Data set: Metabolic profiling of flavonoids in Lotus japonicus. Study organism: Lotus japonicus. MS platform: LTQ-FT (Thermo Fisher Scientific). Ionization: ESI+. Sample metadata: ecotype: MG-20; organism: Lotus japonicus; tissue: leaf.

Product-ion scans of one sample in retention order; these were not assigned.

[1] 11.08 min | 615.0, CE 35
mass | Intensity
423.9 | 9
422.9 | 100
405.9 | 1
404.9 | 10

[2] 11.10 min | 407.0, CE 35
mass | Intensity
389.8 | 3
388.8 | 13
371.0 | 3
309.8 | 1
300.9 | 2
214.9 | 100

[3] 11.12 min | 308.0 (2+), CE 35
mass | Intensity
424.9 | 2
423.9 | 4
422.9 | 30
404.9 | 1
291.0 | 1
288.8 | 1
280.9 | 2
279.9 | 12
265.8 | 7
244.9 | 4
244.0 | 12
213.0 | 5
212.4 | 16
212.0 | 100
209.1 | 2
207.9 | 1
201.9 | 4
192.8 | 7
174.8 | 14
156.9 | 1
147.0 | 2
128.9 | 2

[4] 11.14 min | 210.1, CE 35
mass | Intensity
193.8 | 5
192.8 | 100
174.9 | 8

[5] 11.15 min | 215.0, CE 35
mass | Intensity
198.1 | 11
197.9 | 17
196.8 | 100
195.8 | 16
194.3 | 7
193.3 | 15
190.9 | 5
190.5 | 16
187.1 | 2
182.0 | 2
174.7 | 2
173.8 | 2
172.9 | 2
169.9 | 7
168.8 | 53
156.0 | 3
154.9 | 15
154.1 | 2
140.1 | 5
111.9 | 2
110.8 | 3
69.1 | 2

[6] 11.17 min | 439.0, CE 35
mass | Intensity
421.9 | 15
420.8 | 100
419.8 | 10
403.9 | 4
402.9 | 9
395.8 | 3
394.8 | 14
393.9 | 93
376.8 | 6
334.9 | 2
333.9 | 1
332.9 | 9
314.8 | 2
307.0 | 2
304.9 | 3

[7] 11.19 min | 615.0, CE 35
mass | Intensity
423.9 | 9
422.9 | 100
406.0 | 1
404.9 | 8

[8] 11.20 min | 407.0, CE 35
mass | Intensity
389.9 | 4
388.9 | 15
370.9 | 3
300.9 | 1
215.0 | 100

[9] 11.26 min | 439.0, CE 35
mass | Intensity
421.8 | 16
420.8 | 100
419.8 | 9
403.8 | 1
402.8 | 9
396.0 | 2
395.8 | 1
394.9 | 9
393.9 | 56
376.8 | 4
358.8 | 1
334.8 | 3
332.9 | 8
314.8 | 2
304.8 | 2

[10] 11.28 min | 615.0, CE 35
mass | Intensity
423.9 | 8
422.9 | 100
405.9 | 1
404.9 | 10

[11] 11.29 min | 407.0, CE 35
mass | Intensity
389.8 | 6
388.8 | 25
371.9 | 1
370.9 | 6
344.9 | 1
309.9 | 4
300.9 | 3
216.0 | 1
214.9 | 100

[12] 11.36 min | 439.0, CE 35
mass | Intensity
421.8 | 14
420.8 | 100
419.8 | 8
403.8 | 2
402.9 | 9
402.0 | 1
395.8 | 2
394.9 | 11
393.9 | 74
377.8 | 1
376.8 | 6
334.9 | 2
333.9 | 1
332.8 | 6
315.0 | 2
314.7 | 2
305.1 | 1
304.8 | 2

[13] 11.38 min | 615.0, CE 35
mass | Intensity
423.9 | 10
423.0 | 100
405.9 | 1
404.9 | 10

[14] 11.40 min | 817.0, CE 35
mass | Intensity
624.6 | 3
620.9 | 3
619.0 | 7
535.8 | 5
533.9 | 16
531.9 | 6
457.7 | 6
457.4 | 6
443.9 | 4
442.9 | 6
441.9 | 40
440.9 | 15
439.8 | 100
438.9 | 8
438.7 | 8
437.8 | 40
347.9 | 8
346.9 | 5
345.9 | 17
343.9 | 11
244.0 | 4
241.9 | 6

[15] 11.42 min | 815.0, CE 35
mass | Intensity
619.0 | 6
617.0 | 5
535.9 | 4
533.9 | 13
532.1 | 9
531.8 | 12
457.7 | 4
457.4 | 5
457.2 | 4
455.6 | 4
455.2 | 4
441.9 | 22
440.9 | 15
439.9 | 100
438.9 | 17
437.9 | 100
347.7 | 4
345.9 | 19
343.9 | 20
341.9 | 4
244.0 | 4
242.0 | 8

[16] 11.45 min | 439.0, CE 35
mass | Intensity
421.8 | 14
420.8 | 100
419.8 | 7
403.8 | 1
402.8 | 10
396.0 | 2
395.0 | 9
394.8 | 9
393.9 | 57
376.9 | 5
334.9 | 2
334.0 | 1
332.9 | 8
314.8 | 1
304.8 | 3

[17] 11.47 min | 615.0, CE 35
mass | Intensity
423.9 | 10
423.0 | 100
404.9 | 9

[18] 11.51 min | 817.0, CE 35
mass | Intensity
624.8 | 5
621.1 | 3
619.0 | 7
535.9 | 5
533.9 | 12
533.7 | 9
531.8 | 6
459.5 | 3
457.5 | 5
444.0 | 4
443.0 | 4
441.8 | 37
440.8 | 16
439.8 | 100
438.9 | 8
437.9 | 35
348.0 | 8
345.9 | 12
343.9 | 11
244.1 | 4
243.9 | 4
241.9 | 7

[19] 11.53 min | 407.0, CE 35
mass | Intensity
389.9 | 4
389.7 | 3
388.9 | 14
370.9 | 3
301.0 | 2
277.0 | 2
215.0 | 100

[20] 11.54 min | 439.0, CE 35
mass | Intensity
421.8 | 15
420.8 | 100
419.8 | 9
402.9 | 8
395.9 | 2
394.9 | 10
393.9 | 54
376.8 | 5
376.1 | 1
358.8 | 1
334.8 | 2
333.9 | 3
333.7 | 1
332.8 | 8
314.8 | 2
304.8 | 2
270.9 | 1

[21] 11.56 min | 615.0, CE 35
mass | Intensity
423.9 | 8
423.0 | 100
405.9 | 1
404.9 | 9

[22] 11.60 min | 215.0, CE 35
mass | Intensity
199.6 | 6
197.8 | 15
196.9 | 100
193.7 | 7
190.9 | 21
190.2 | 10
183.9 | 4
177.8 | 4
173.9 | 3
169.8 | 2
168.9 | 52
168.5 | 5
154.8 | 16
150.7 | 2
148.8 | 2
144.0 | 4
143.9 | 3
130.0 | 3
128.0 | 3
126.0 | 3
112.0 | 4
100.0 | 3

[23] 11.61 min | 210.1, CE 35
mass | Intensity
193.8 | 3
192.8 | 100
174.9 | 7

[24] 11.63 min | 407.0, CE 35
mass | Intensity
390.0 | 3
388.9 | 10
370.9 | 2
309.9 | 1
300.8 | 1
276.9 | 1
215.0 | 100

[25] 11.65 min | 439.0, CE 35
mass | Intensity
421.9 | 13
420.8 | 100
419.9 | 6
403.8 | 2
402.8 | 9
396.0 | 2
394.9 | 9
393.9 | 56
376.9 | 4
334.8 | 1
333.9 | 1
332.9 | 8
314.9 | 3
304.8 | 3

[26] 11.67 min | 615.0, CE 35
mass | Intensity
423.9 | 11
422.9 | 100
405.8 | 1
404.9 | 10

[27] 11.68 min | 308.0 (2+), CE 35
mass | Intensity
424.8 | 1
423.8 | 4
422.9 | 32
405.0 | 2
404.8 | 1
281.0 | 1
279.9 | 16
265.8 | 10
246.0 | 1
244.9 | 3
243.9 | 11
212.9 | 5
212.4 | 15
211.9 | 100
208.1 | 1
207.9 | 1
201.9 | 6
192.8 | 6
188.9 | 1
174.9 | 14
156.9 | 1
146.9 | 2

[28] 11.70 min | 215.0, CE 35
mass | Intensity
197.9 | 17
196.9 | 100
196.5 | 39
193.9 | 9
190.9 | 30
186.7 | 3
186.0 | 8
182.9 | 4
181.8 | 11
172.3 | 4
170.0 | 14
168.9 | 72
167.7 | 3
159.2 | 10
155.8 | 4
154.9 | 11
154.8 | 6
152.9 | 3
151.6 | 5
150.9 | 9
129.0 | 8
72.0 | 2

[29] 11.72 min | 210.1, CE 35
mass | Intensity
193.8 | 3
192.8 | 100
174.9 | 6

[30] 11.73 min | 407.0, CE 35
mass | Intensity
389.9 | 2
388.8 | 11
370.9 | 2
300.9 | 1
214.9 | 100

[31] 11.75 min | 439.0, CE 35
mass | Intensity
421.9 | 16
420.9 | 100
419.9 | 10
419.5 | 2
403.9 | 2
402.9 | 11
401.9 | 1
395.8 | 2
394.9 | 13
393.9 | 70
378.0 | 1
376.9 | 6
376.7 | 5
358.9 | 1
334.9 | 3
334.0 | 2
332.9 | 9
331.9 | 2
314.9 | 3
304.9 | 3
304.6 | 2
270.9 | 1

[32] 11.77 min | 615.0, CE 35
mass | Intensity
423.9 | 10
422.9 | 100
407.0 | 1
406.0 | 1
405.7 | 1
404.9 | 10

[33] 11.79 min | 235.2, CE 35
mass | Intensity
87.0 | 5
86.0 | 100

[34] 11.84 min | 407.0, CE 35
mass | Intensity
389.9 | 4
388.8 | 16
372.0 | 1
371.0 | 4
301.0 | 2
214.9 | 100

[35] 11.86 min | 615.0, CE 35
mass | Intensity
423.9 | 11
423.0 | 100
406.9 | 1
406.0 | 1
404.9 | 10
360.8 | 1

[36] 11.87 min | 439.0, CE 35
mass | Intensity
421.8 | 16
420.8 | 100
419.8 | 8
403.9 | 2
402.9 | 12
395.9 | 2
394.9 | 10
393.9 | 62
376.8 | 5
341.5 | 1
335.3 | 1
334.9 | 2
334.0 | 1
332.9 | 7
315.0 | 1
314.8 | 1
305.9 | 1
305.0 | 2
304.7 | 2

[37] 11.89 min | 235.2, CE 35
mass | Intensity
217.0 | 1
87.0 | 6
86.0 | 100

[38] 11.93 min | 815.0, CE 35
mass | Intensity
737.8 | 5
621.0 | 5
619.0 | 7
617.0 | 4
533.9 | 19
532.0 | 12
531.8 | 12
457.6 | 8
455.6 | 6
441.9 | 24
441.4 | 5
440.9 | 10
439.8 | 97
439.2 | 5
438.9 | 11
437.9 | 100
347.9 | 4
346.1 | 10
345.9 | 17
343.9 | 16
341.8 | 4
241.9 | 11

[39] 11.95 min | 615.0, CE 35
mass | Intensity
549.2 | 2
423.9 | 13
422.9 | 100
421.9 | 1
405.9 | 3
404.9 | 10

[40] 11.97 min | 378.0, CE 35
mass | Intensity
310.9 | 12
309.9 | 100
308.9 | 12
307.9 | 5

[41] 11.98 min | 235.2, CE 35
mass | Intensity
87.0 | 7
86.0 | 100

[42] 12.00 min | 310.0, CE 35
mass | Intensity
290.9 | 7
282.9 | 11
281.9 | 100
280.9 | 14
268.8 | 6
267.8 | 64
266.9 | 8
266.7 | 7
246.9 | 19
246.0 | 74
245.0 | 24
244.0 | 35
212.5 | 17
211.9 | 10
211.0 | 5
210.0 | 7
209.0 | 10
208.0 | 9
203.9 | 23
201.8 | 15
176.9 | 9
174.9 | 9

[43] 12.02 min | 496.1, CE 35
mass | Intensity
479.0 | 1
478.7 | 1
478.1 | 2
477.8 | 2
476.8 | 2
415.8 | 1
407.0 | 1
368.0 | 11
367.0 | 70
349.0 | 2
348.8 | 1
323.0 | 9
322.0 | 100
305.0 | 1
304.0 | 2
303.0 | 5
193.0 | 24
175.9 | 2
175.7 | 2
158.0 | 2

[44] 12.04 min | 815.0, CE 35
mass | Intensity
739.0 | 5
621.6 | 4
620.9 | 5
619.1 | 6
617.0 | 6
536.0 | 4
533.9 | 15
532.1 | 5
531.9 | 8
457.6 | 5
457.4 | 7
455.5 | 6
441.8 | 20
440.9 | 9
439.8 | 100
439.0 | 14
438.8 | 11
437.9 | 70
345.9 | 17
343.9 | 18
243.9 | 4
241.8 | 8

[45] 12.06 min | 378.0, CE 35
mass | Intensity
333.9 | 1
310.9 | 12
309.9 | 100
309.0 | 14
308.0 | 4

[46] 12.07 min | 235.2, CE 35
mass | Intensity
224.9 | 1
216.9 | 1
215.8 | 1
193.9 | 2
86.9 | 5
86.0 | 100

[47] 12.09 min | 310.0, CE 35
mass | Intensity
291.0 | 22
282.9 | 11
281.9 | 100
280.9 | 13
268.8 | 10
267.9 | 65
266.9 | 9
247.0 | 16
246.0 | 70
245.0 | 19
243.9 | 33
212.0 | 8
211.1 | 5
210.0 | 5
209.2 | 6
208.9 | 8
208.0 | 4
203.9 | 27
202.9 | 4
201.9 | 12
176.9 | 7
174.9 | 5

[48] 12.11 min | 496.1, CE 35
mass | Intensity
479.0 | 2
478.2 | 1
477.9 | 2
476.7 | 2
406.9 | 3
367.9 | 11
367.0 | 70
349.1 | 2
323.0 | 11
322.0 | 100
304.2 | 2
304.0 | 1
303.0 | 3
250.0 | 1
249.8 | 1
194.0 | 3
192.9 | 25
176.1 | 1
175.8 | 2
158.0 | 2

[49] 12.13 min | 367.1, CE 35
mass | Intensity
350.0 | 12
349.1 | 100
332.1 | 3
331.0 | 16
314.1 | 3
313.8 | 2
313.1 | 12
247.2 | 1
247.0 | 1
238.0 | 2
205.1 | 1

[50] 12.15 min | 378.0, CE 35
mass | Intensity
358.9 | 1
310.9 | 12
309.9 | 100
308.9 | 13
307.9 | 4

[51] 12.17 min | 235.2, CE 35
mass | Intensity
215.9 | 1
197.9 | 1
86.9 | 5
85.9 | 100

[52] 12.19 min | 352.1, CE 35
mass | Intensity
334.0 | 4
328.9 | 1
323.0 | 14
322.0 | 100
311.2 | 3
307.0 | 1
222.9 | 13
205.9 | 2
205.0 | 17
194.1 | 1
193.0 | 16

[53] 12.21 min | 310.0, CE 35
mass | Intensity
290.9 | 29
282.9 | 11
281.9 | 100
280.9 | 14
268.9 | 10
267.8 | 61
266.9 | 11
246.9 | 16
245.9 | 71
245.0 | 24
244.0 | 33
239.9 | 5
211.0 | 7
210.1 | 7
209.0 | 10
208.0 | 5
204.9 | 5
203.9 | 24
202.7 | 5
201.9 | 12
176.9 | 11
174.9 | 7

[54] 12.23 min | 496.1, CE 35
mass | Intensity
479.0 | 1
478.0 | 1
407.0 | 2
368.0 | 7
367.0 | 63
349.0 | 2
323.0 | 10
322.0 | 100
304.0 | 2
303.0 | 2
233.0 | 1
193.9 | 2
192.9 | 16
175.9 | 3
158.0 | 2

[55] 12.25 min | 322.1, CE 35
mass | Intensity
305.0 | 2
304.0 | 4
286.1 | 1
233.0 | 4
193.9 | 9
192.9 | 100
177.0 | 1
176.0 | 8
175.8 | 8
175.0 | 3
157.9 | 7

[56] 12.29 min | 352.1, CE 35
mass | Intensity
335.0 | 1
334.0 | 5
329.0 | 1
328.8 | 1
323.0 | 9
322.0 | 100
311.2 | 3
310.9 | 1
223.9 | 1
222.9 | 13
206.0 | 1
205.0 | 13
194.0 | 1
192.9 | 15

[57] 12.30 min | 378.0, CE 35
mass | Intensity
359.9 | 2
358.9 | 2
310.9 | 13
309.9 | 100
309.0 | 13
307.9 | 5

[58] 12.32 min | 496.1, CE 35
mass | Intensity
479.0 | 2
478.6 | 1
478.0 | 1
477.0 | 2
448.9 | 1
407.0 | 3
392.9 | 1
368.0 | 11
367.0 | 77
348.9 | 1
323.0 | 10
322.0 | 100
304.0 | 1
193.9 | 2
192.9 | 20
175.9 | 3
157.9 | 2

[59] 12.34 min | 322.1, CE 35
mass | Intensity
305.0 | 1
304.0 | 5
233.0 | 4
193.9 | 8
192.9 | 100
177.0 | 1
176.0 | 10
175.0 | 2
157.9 | 6

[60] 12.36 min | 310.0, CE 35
mass | Intensity
292.0 | 5
290.9 | 15
283.0 | 13
281.9 | 100
280.9 | 17
268.9 | 10
267.9 | 68
266.9 | 7
247.0 | 26
246.0 | 66
245.0 | 23
244.0 | 34
239.9 | 5
224.9 | 5
211.0 | 7
209.0 | 6
207.9 | 5
203.9 | 22
202.0 | 12
180.0 | 5
176.9 | 5
176.7 | 5

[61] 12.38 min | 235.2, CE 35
mass | Intensity
193.8 | 1
87.0 | 5
85.9 | 100

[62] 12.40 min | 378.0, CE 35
mass | Intensity
359.9 | 2
359.0 | 2
310.9 | 14
309.9 | 100
308.9 | 16
307.8 | 4

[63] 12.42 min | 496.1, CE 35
mass | Intensity
479.0 | 2
477.9 | 2
408.2 | 1
407.1 | 2
398.0 | 3
368.0 | 11
367.0 | 81
349.0 | 1
323.1 | 10
322.0 | 100
304.0 | 2
194.0 | 4
193.0 | 26
175.9 | 4
157.9 | 3
